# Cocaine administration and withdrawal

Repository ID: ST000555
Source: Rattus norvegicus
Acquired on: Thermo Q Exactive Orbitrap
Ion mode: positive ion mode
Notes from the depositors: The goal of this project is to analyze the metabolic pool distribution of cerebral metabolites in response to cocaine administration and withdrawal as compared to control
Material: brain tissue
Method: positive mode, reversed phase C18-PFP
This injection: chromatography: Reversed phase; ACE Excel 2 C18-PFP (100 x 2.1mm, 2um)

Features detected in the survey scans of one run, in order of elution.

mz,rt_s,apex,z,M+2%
756.1,184,4.2e4,-,-
799.7,184,3.9e4,-,-
616.1,184,3.8e4,-,-
633.5,184,3.7e4,-,-
704.0,185,1.0e5,-,-
765.1,185,6.5e4,-,-
550.4,185,4.5e4,-,-
737.6,185,4.1e4,-,-
742.7,185,3.7e4,-,-
833.2,185,3.4e4,-,-
907.3,185,3.3e4,-,-
965.7,185,3.2e4,-,-
868.7,185,3.1e4,-,-
589.6,185,1.0e5,-,-
591.7,185,9.2e4,-,-
332.2,185,7.6e4,-,-
788.2,185,6.6e4,-,-
776.2,185,5.9e4,1,-
665.5,185,4.1e4,-,-
881.2,185,3.8e4,-,-
885.9,185,3.5e4,-,-
279.3,185,3.4e4,-,-
980.8,185,1.0e5,-,-
467.5,185,8.1e4,1,-
504.5,185,8.0e4,-,-
742.0,185,7.6e4,-,-
778.1,185,7.4e4,-,-
481.3,185,5.9e4,-,-
578.6,185,5.3e4,1,-
848.2,185,4.2e4,1,-
749.3,185,4.1e4,-,-
459.3,185,3.5e4,-,-
824.3,185,3.5e4,-,-
599.9,185,3.4e4,-,-
740.8,185,3.3e4,-,-
867.0,185,3.1e4,-,-
620.2,186,7.8e4,-,-
981.1,186,7.5e4,-,-
796.4,186,4.8e4,-,-
622.1,186,3.7e4,-,-
508.0,186,3.5e4,-,-
232.1,186,3.2e4,-,-
750.3,186,5.3e4,-,-
766.1,186,5.2e4,-,-
838.8,186,5.2e4,-,-
674.9,186,4.7e4,-,-
931.8,186,4.7e4,-,-
808.9,186,4.3e4,-,-
631.1,186,4.0e4,-,-
749.9,186,3.8e4,-,-
819.8,186,3.7e4,-,-
599.3,186,3.6e4,-,-
800.0,186,3.5e4,-,-
875.6,186,3.0e4,-,-
899.4,186,3.0e4,-,-
774.3,187,8.9e4,-,-
776.5,187,8.4e4,-,-
585.6,187,5.6e4,-,-
802.1,187,4.8e4,-,-
821.5,187,4.3e4,-,-
832.8,187,4.2e4,-,-
882.0,187,3.3e4,-,-
870.0,187,3.2e4,-,-
612.0,187,3.0e4,-,-
977.4,187,3.0e4,-,-
775.1,187,7.4e4,-,-
853.9,187,6.0e4,-,-
764.4,187,5.5e4,-,-
619.7,187,5.2e4,-,-
172.2,187,4.6e4,-,-
868.3,187,4.5e4,-,-
646.9,187,4.5e4,-,-
877.4,187,4.3e4,-,-
675.6,187,3.7e4,-,-
857.8,187,3.7e4,-,-
790.6,187,3.2e4,-,-
838.0,187,3.2e4,-,-
654.3,187,3.1e4,-,-
646.2,187,3.0e4,-,-
586.4,187,1.3e5,-,-
614.9,187,8.6e4,-,-
771.5,187,7.3e4,-,-
976.8,187,7.1e4,-,-
803.5,187,6.3e4,-,-
658.6,187,5.6e4,-,-
706.9,187,4.4e4,-,-
637.0,187,4.1e4,-,-
846.4,187,3.7e4,1,-
820.7,187,3.7e4,-,-
655.4,187,3.5e4,-,-
724.1,187,3.5e4,-,-
703.2,187,3.3e4,-,-
900.3,187,3.2e4,-,-
816.7,187,3.1e4,-,-
378.1,188,8.1e4,1,-
614.0,188,5.1e4,-,-
846.8,188,4.2e4,1,-
851.2,188,3.9e4,1,-
882.6,188,3.7e4,-,-
94.6,188,3.1e4,-,-
864.5,188,3.0e4,-,-
717.1,188,9.8e4,-,-
828.3,188,6.4e4,-,-
605.6,188,5.9e4,-,-
785.9,188,5.5e4,-,-
814.6,188,4.9e4,-,-
921.9,188,4.8e4,-,-
860.7,188,4.6e4,-,-
779.3,188,4.5e4,-,-
890.0,188,4.4e4,-,-
870.9,188,3.9e4,-,-
869.2,188,3.7e4,-,-
565.3,188,3.7e4,-,-
623.0,188,3.5e4,-,-
827.0,188,3.5e4,-,-
690.2,188,3.4e4,-,-
834.9,188,3.4e4,-,-
933.6,188,3.4e4,-,-
865.0,188,3.3e4,-,-
968.3,188,3.1e4,1,-
957.3,188,3.1e4,-,-
380.1,188,3.0e4,-,-
993.3,189,1.1e5,-,-
822.7,189,9.6e4,1,-
773.4,189,8.4e4,-,-
907.2,189,8.1e4,-,-
737.3,189,7.9e4,-,-
156.1,189,7.3e4,-,-
768.5,189,7.1e4,-,-
638.9,189,6.8e4,-,-
728.4,189,6.0e4,-,-
692.6,189,6.0e4,1,-
815.1,189,5.9e4,1,-
747.0,189,5.9e4,1,-
348.2,189,5.2e4,1,-
798.5,189,5.2e4,-,-
155.2,189,4.7e4,-,-
852.8,189,4.5e4,-,-
780.0,189,4.5e4,-,-
805.1,189,4.4e4,-,-
799.1,189,4.4e4,-,-
283.9,189,4.3e4,-,-
450.8,189,4.2e4,-,-
696.8,189,3.7e4,-,-
925.5,189,3.7e4,-,-
850.5,189,3.3e4,-,-
954.0,189,3.3e4,-,-
632.8,189,3.2e4,-,-
914.0,189,3.1e4,-,-
825.5,189,3.0e4,-,-
943.8,189,3.0e4,-,-
810.3,189,1.3e5,-,-
763.4,189,1.2e5,-,-
138.2,189,1.1e5,-,-
454.9,189,1.1e5,-,-
926.0,189,8.7e4,-,-
659.5,189,8.6e4,-,-
691.7,189,6.0e4,-,-
792.7,189,5.4e4,-,-
636.0,189,5.1e4,-,-
608.4,189,5.0e4,-,-
805.5,189,4.9e4,-,-
724.6,189,4.6e4,-,-
740.4,189,4.5e4,-,-
775.8,189,4.0e4,-,-
746.6,189,3.8e4,-,-
795.6,189,3.8e4,-,-
698.4,189,3.4e4,-,-
615.5,189,3.2e4,-,-
574.1,189,3.1e4,-,-
833.6,189,3.0e4,-,-
909.2,189,1.2e5,1,-
896.3,189,1.2e5,-,-
908.2,189,1.1e5,-,-
502.2,189,9.4e4,-,-
694.8,189,7.6e4,-,-
805.9,189,6.9e4,-,-
293.3,189,6.3e4,-,-
748.4,189,5.4e4,-,-
871.6,189,4.4e4,-,-
714.4,189,4.1e4,-,-
346.3,189,4.1e4,-,-
722.9,189,3.9e4,-,-
947.4,189,3.9e4,-,-
850.0,189,3.8e4,-,-
749.0,189,3.4e4,-,-
640.6,189,3.4e4,-,-
972.0,189,3.0e4,-,-
924.4,189,3.0e4,-,-
908.7,190,1.2e5,-,-
896.8,190,5.2e4,-,-
188.1,190,4.2e4,-,-
304.2,190,3.5e4,-,-
506.3,190,3.5e4,-,-
610.4,190,3.3e4,-,-
694.1,190,3.3e4,-,-
664.3,190,3.3e4,1,-
715.6,190,9.0e4,-,-
754.7,190,6.3e4,1,-
594.2,191,5.8e4,1,-
705.4,191,4.3e4,-,-
633.9,191,4.0e4,-,-
216.3,191,3.7e4,-,-
307.3,191,3.5e4,-,-
826.1,191,3.3e4,-,-
845.3,191,3.0e4,-,-
761.5,191,3.5e4,-,-
839.9,191,7.9e4,-,-
839.3,192,9.5e4,-,-
769.1,192,8.3e4,-,-
359.3,192,4.9e4,-,-
645.4,192,4.1e4,-,-
874.2,192,4.1e4,-,-
503.3,192,3.9e4,-,-
228.1,192,3.8e4,-,-
723.3,192,7.1e4,-,-
915.1,192,5.7e4,-,-
603.2,192,5.0e4,-,-
943.3,192,4.4e4,-,-
525.4,192,4.4e4,-,-
104.2,192,3.7e4,-,-
881.7,192,3.3e4,-,-
874.7,192,3.0e4,-,-
143.2,192,2.9e4,-,-
815.6,193,1.4e5,1,-
583.2,193,7.3e4,-,-
712.7,193,4.3e4,-,-
731.9,193,3.8e4,-,-
820.7,193,4.1e4,-,-
795.4,193,3.9e4,-,-
785.4,193,1.3e5,1,-
705.7,193,9.9e4,-,-
704.4,193,8.2e4,-,-
808.7,193,7.2e4,-,-
938.3,193,6.1e4,1,-
361.0,193,5.7e4,-,-
601.2,193,5.2e4,1,-
377.9,193,4.8e4,-,-
362.2,193,3.9e4,-,-
582.3,193,3.8e4,-,-
588.0,193,3.7e4,-,-
698.7,193,3.2e4,-,-
751.1,193,3.0e4,-,-
159.1,194,1.3e5,-,-
218.8,194,1.0e5,-,-
174.1,194,7.7e4,-,-
698.0,194,7.5e4,-,-
762.1,194,6.8e4,-,-
598.8,194,6.5e4,-,-
809.2,194,5.8e4,-,-
241.2,194,5.2e4,1,-
912.1,194,4.3e4,1,-
232.1,194,3.8e4,-,-
729.1,194,3.7e4,-,-
250.1,194,4.4e4,-,-
678.3,194,4.4e4,1,-
313.1,194,4.3e4,-,-
604.4,194,3.9e4,-,-
904.9,194,3.8e4,1,-
672.1,194,3.6e4,-,-
755.3,194,3.5e4,1,-
703.8,194,3.5e4,-,-
729.9,194,3.3e4,-,-
725.4,194,3.2e4,-,-
495.2,195,7.2e4,-,-
496.3,195,5.7e4,1,-
911.5,195,4.8e4,-,-
723.8,195,4.0e4,-,-
710.1,195,3.4e4,-,-
812.6,195,3.3e4,-,-
917.2,195,3.1e4,-,-
605.4,195,3.1e4,-,-
981.6,195,3.0e4,-,-
176.1,195,3.0e4,-,-
119.1,195,6.4e4,-,-
723.1,195,5.8e4,-,-
968.7,195,3.6e4,1,-
714.2,195,3.3e4,-,-
892.6,195,1.1e5,1,-
872.6,195,4.1e4,-,-
746.3,195,3.5e4,-,-
804.9,195,3.3e4,-,-
642.1,195,3.2e4,-,-
757.2,195,3.2e4,-,-
819.8,195,3.0e4,-,-
315.2,196,8.0e4,-,-
802.1,196,4.6e4,-,-
316.3,196,4.2e4,-,-
643.5,196,4.1e4,-,-
162.0,196,3.8e4,-,-
759.2,196,3.7e4,-,-
644.3,196,3.2e4,-,-
861.1,196,1.2e5,1,-
638.4,196,8.0e4,-,-
223.0,196,6.9e4,-,-
550.3,196,4.8e4,1,-
796.6,196,3.3e4,-,-
860.7,197,1.3e5,1,16
622.9,197,1.1e5,1,-
688.9,197,8.7e4,-,-
206.2,197,4.5e4,-,-
903.4,197,4.3e4,-,-
892.0,197,3.6e4,-,-
328.2,197,3.0e4,-,-
194.1,197,8.5e4,-,-
732.5,197,8.4e4,-,-
730.8,197,6.2e4,-,-
901.1,197,5.7e4,-,-
177.0,197,5.6e4,-,-
902.9,197,3.5e4,-,-
866.2,198,4.5e4,1,-
621.6,198,1.5e5,-,-
733.2,198,8.7e4,-,-
248.1,198,7.9e4,-,-
522.2,198,5.8e4,-,-
813.5,198,4.3e4,-,-
547.2,198,4.2e4,-,-
207.0,198,3.9e4,-,-
569.5,198,3.7e4,-,-
827.1,198,3.3e4,-,-
209.2,198,3.3e4,-,-
812.1,198,6.4e4,-,-
743.6,198,5.8e4,-,-
212.9,198,5.6e4,-,-
649.8,198,4.1e4,-,-
855.7,198,3.5e4,1,-
917.8,199,6.5e4,-,-
811.4,199,5.4e4,-,-
802.6,199,5.0e4,-,-
744.3,199,4.4e4,-,-
660.7,199,4.2e4,-,-
650.2,199,3.9e4,1,-
851.1,199,3.6e4,-,-
206.8,199,3.6e4,-,-
808.8,199,3.4e4,-,-
832.6,199,3.2e4,-,-
887.8,199,3.1e4,-,-
797.7,199,9.2e4,-,-
918.5,199,7.4e4,-,-
462.4,199,5.5e4,-,-
463.4,199,4.1e4,-,-
540.4,199,3.9e4,-,-
850.1,199,3.3e4,-,-
800.5,199,3.2e4,1,-
769.0,200,1.2e5,1,-
782.7,200,4.8e4,-,-
807.8,200,3.6e4,-,-
727.4,200,3.2e4,1,-
782.3,200,4.1e4,-,-
648.5,200,4.1e4,-,-
671.4,200,3.6e4,-,-
913.0,200,3.1e4,-,-
780.1,200,3.0e4,-,-
793.9,200,1.2e5,-,-
214.0,200,9.2e4,-,-
783.4,200,4.4e4,-,-
934.2,200,4.3e4,-,-
810.9,200,4.2e4,-,-
894.7,200,4.0e4,-,-
814.4,200,3.9e4,-,-
646.5,200,3.0e4,-,-
682.7,200,3.0e4,-,-
818.5,201,4.9e4,-,-
813.8,201,4.5e4,-,-
676.4,201,3.7e4,-,-
141.2,201,3.5e4,-,-
300.2,201,3.0e4,-,-
836.9,201,3.0e4,-,-
173.0,201,6.9e4,-,-
925.0,201,4.7e4,-,-
702.8,201,4.2e4,-,-
350.3,201,4.1e4,-,-
894.3,201,3.9e4,1,-
826.0,201,3.6e4,-,-
301.1,201,3.3e4,-,-
703.3,201,3.2e4,-,-
788.9,202,1.2e5,-,-
197.1,202,1.0e5,-,-
707.3,202,5.0e4,-,-
787.9,202,3.2e4,-,-
645.3,202,3.2e4,-,-
897.2,202,3.1e4,-,-
839.7,202,1.1e5,1,-
803.0,202,1.0e5,1,-
838.9,202,1.0e5,-,-
212.2,202,3.8e4,-,-
280.2,202,3.2e4,-,-
802.3,203,1.2e5,-,-
877.8,203,8.4e4,-,-
617.4,203,8.0e4,-,-
146.2,203,4.5e4,-,-
948.5,203,4.4e4,1,27
841.3,203,4.1e4,1,-
811.7,203,3.6e4,-,-
834.9,203,3.5e4,-,-
760.7,203,8.4e4,-,-
759.9,203,7.4e4,-,-
859.5,203,5.4e4,1,-
790.7,203,5.2e4,-,-
792.2,203,3.7e4,-,-
